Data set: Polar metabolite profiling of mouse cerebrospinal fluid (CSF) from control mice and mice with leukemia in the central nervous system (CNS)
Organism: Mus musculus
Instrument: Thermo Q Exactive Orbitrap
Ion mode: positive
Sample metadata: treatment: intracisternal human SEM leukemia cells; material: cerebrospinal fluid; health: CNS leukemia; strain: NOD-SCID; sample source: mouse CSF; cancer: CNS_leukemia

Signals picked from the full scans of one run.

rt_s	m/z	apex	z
1093	98.096	2.6e5	-
1097	132.077	4.5e5	-
1097	100.112	3.3e5	-
1097	249.107	2.6e5	-
1097	440.942	2.2e5	-
1106	145.170	2.3e5	-
1106	358.879	1.3e5	-
1106	464.843	1.3e5	-
1111	117.138	1.9e5	-
1115	143.154	8.6e5	-
1115	144.065	5.4e5	-
1128	212.084	1.4e5	-
1136	202.068	2.6e5	-
1137	165.067	1.4e5	-
1139	203.102	7.6e5	1
1139	249.107	5.9e5	-
1139	231.097	4.3e5	-
1139	189.086	3.0e5	-
1139	267.094	2.9e5	-
1139	147.076	2.7e5	-
1139	219.097	2.5e5	-
1139	185.127	1.5e5	-
1151	132.076	1.1e6	-
1151	207.073	8.9e5	-
1151	249.107	5.7e5	-
1151	231.097	4.9e5	-
1151	267.094	3.2e5	-
1151	219.097	2.5e5	-
1151	175.119	2.2e5	-
1151	414.005	1.4e5	-
1151	233.112	1.3e5	-
1157	168.946	1.3e6	-
1157	445.977	5.8e5	-
1157	318.899	3.5e5	-
1157	208.938	2.6e5	-
1157	168.069	2.3e5	-
1157	402.881	1.9e5	-
1157	252.928	1.6e5	-
1172	144.065	4.5e5	-
1190	144.065	4.3e5	-
1205	128.953	1.9e6	-
1210	128.953	1.4e6	-
1239	132.077	4.4e5	-
